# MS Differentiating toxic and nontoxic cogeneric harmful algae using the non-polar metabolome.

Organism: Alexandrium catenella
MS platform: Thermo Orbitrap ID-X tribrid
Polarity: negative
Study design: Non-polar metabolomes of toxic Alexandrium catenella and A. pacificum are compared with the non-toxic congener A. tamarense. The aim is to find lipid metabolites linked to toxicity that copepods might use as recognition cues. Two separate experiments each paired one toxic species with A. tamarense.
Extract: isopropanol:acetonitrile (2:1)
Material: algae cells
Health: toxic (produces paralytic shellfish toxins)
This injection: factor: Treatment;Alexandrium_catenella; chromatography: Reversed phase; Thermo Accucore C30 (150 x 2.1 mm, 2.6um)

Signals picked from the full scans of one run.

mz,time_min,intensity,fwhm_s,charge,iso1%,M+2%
384.935,9.16,4.4e5,19,-,-,-
356.998,9.16,8.1e4,4,-,-,-
510.882,9.19,1.7e5,7,-,-,-
158.975,9.20,1.9e5,18,-,-,-
578.868,9.20,1.4e5,7,-,-,-
547.022,9.20,9.9e4,41,-,-,-
646.856,9.20,9.2e4,7,-,-,-
447.008,9.20,8.9e4,26,-,-,-
656.885,9.21,1.3e5,7,-,-,-
501.000,9.21,8.6e4,67,-,-,-
520.911,9.22,3.4e5,17,1,10,-
442.894,9.22,1.8e5,8,-,-,-
408.992,9.22,1.1e5,66,-,-,-
724.872,9.22,8.3e4,6,-,-,-
679.020,9.22,8.2e4,74,-,-,-
567.007,9.22,7.7e4,48,-,-,-
374.906,9.22,1.4e5,18,-,-,-
549.018,9.22,8.6e4,104,-,-,-
452.998,9.22,8.4e4,79,-,-,-
455.014,9.23,1.4e5,163,-,-,-
306.919,9.23,1.2e5,18,-,-,-
238.932,9.23,9.8e4,20,-,-,-
397.010,9.23,8.1e4,85,-,-,-
262.995,9.25,8.1e4,11,-,-,-
368.999,9.26,1.1e5,65,-,-,-
447.028,9.26,8.5e4,41,-,-,-
433.048,9.26,8.2e4,74,-,-,-
437.023,9.27,1.5e5,148,-,-,-
345.104,9.29,3.0e5,7,-,-,-
257.052,9.30,2.1e5,6,-,-,-
353.004,9.30,9.2e4,69,-,-,-
401.005,9.30,9.1e4,10,-,-,-
487.020,9.31,1.7e5,161,-,-,-
479.091,9.31,1.3e5,7,-,-,-
383.014,9.32,8.9e4,17,-,-,-
543.047,9.32,8.4e4,54,-,-,-
733.029,9.32,8.3e4,47,-,-,-
344.979,9.32,8.1e4,71,-,-,-
341.004,9.33,1.9e5,158,-,-,-
387.026,9.33,1.4e5,120,-,-,-
300.992,9.33,1.1e5,130,-,-,-
376.985,9.33,1.0e5,91,-,-,-
451.002,9.34,1.0e5,75,-,-,-
587.013,9.35,9.3e4,119,-,-,-
401.005,9.35,8.4e4,4,-,-,-
579.027,9.35,9.8e4,156,-,-,-
565.011,9.35,8.7e4,44,-,-,-
194.989,9.37,9.0e4,140,-,-,-
204.989,9.38,1.2e5,149,-,-,-
332.998,9.41,1.0e5,135,-,-,-
563.032,9.41,8.6e4,13,-,-,-
435.007,9.42,1.1e5,53,-,-,-
401.005,9.43,1.0e5,28,-,-,-
467.014,9.43,9.9e4,114,-,-,-
485.005,9.45,7.8e4,40,-,-,-
533.043,9.46,1.0e5,60,-,-,-
248.996,9.46,7.6e4,100,-,-,-
268.986,9.47,1.0e5,61,-,-,-
697.048,9.47,9.5e4,112,-,-,-
499.021,9.47,8.0e4,117,-,-,-
675.046,9.47,7.8e4,87,-,-,-
197.963,9.48,7.6e4,33,-,-,-
715.039,9.49,7.9e4,95,-,-,-
569.022,9.50,1.2e5,163,-,-,-
242.987,9.50,1.0e5,62,-,-,-
551.037,9.51,1.4e5,10,-,-,-
431.012,9.51,9.7e4,42,-,-,-
683.032,9.51,8.9e4,79,-,-,-
363.024,9.53,8.8e4,8,-,-,-
437.043,9.53,8.8e4,12,-,-,-
351.008,9.56,8.2e4,4,-,-,-
382.995,9.60,8.7e4,30,-,-,-
661.030,9.60,7.6e4,124,-,-,-
383.014,9.61,7.7e4,17,-,-,-
440.998,9.63,1.1e5,87,-,-,-
351.008,9.63,8.8e4,3,-,-,-
693.036,9.63,8.5e4,84,-,-,-
551.037,9.65,1.5e5,8,1,35,-
629.024,9.65,8.2e4,104,-,-,-
593.082,9.66,2.0e5,27,1,18,-
433.012,9.67,9.3e4,162,-,-,-
725.043,9.67,8.0e4,42,-,-,-
356.998,9.67,7.8e4,6,-,-,-
523.002,9.68,8.3e4,70,-,-,-
551.036,9.69,1.6e5,3,1,34,-
677.042,9.69,7.7e4,71,-,-,-
339.007,9.71,8.5e4,12,-,-,-
368.999,9.74,8.5e4,14,-,-,-
551.037,9.75,1.4e5,5,-,-,-
529.031,9.75,8.4e4,161,-,-,-
711.027,9.76,8.3e4,75,-,-,-
637.010,9.76,7.8e4,101,-,-,-
601.029,9.77,1.1e5,144,-,-,-
483.009,9.77,1.1e5,141,-,-,-
173.435,9.77,8.1e4,28,-,-,-
238.995,9.77,7.7e4,127,-,-,-
551.037,9.78,1.4e5,9,-,-,-
665.042,9.78,8.6e4,31,-,-,-
430.996,9.78,7.9e4,78,-,-,-
633.035,9.79,9.6e4,180,-,-,-
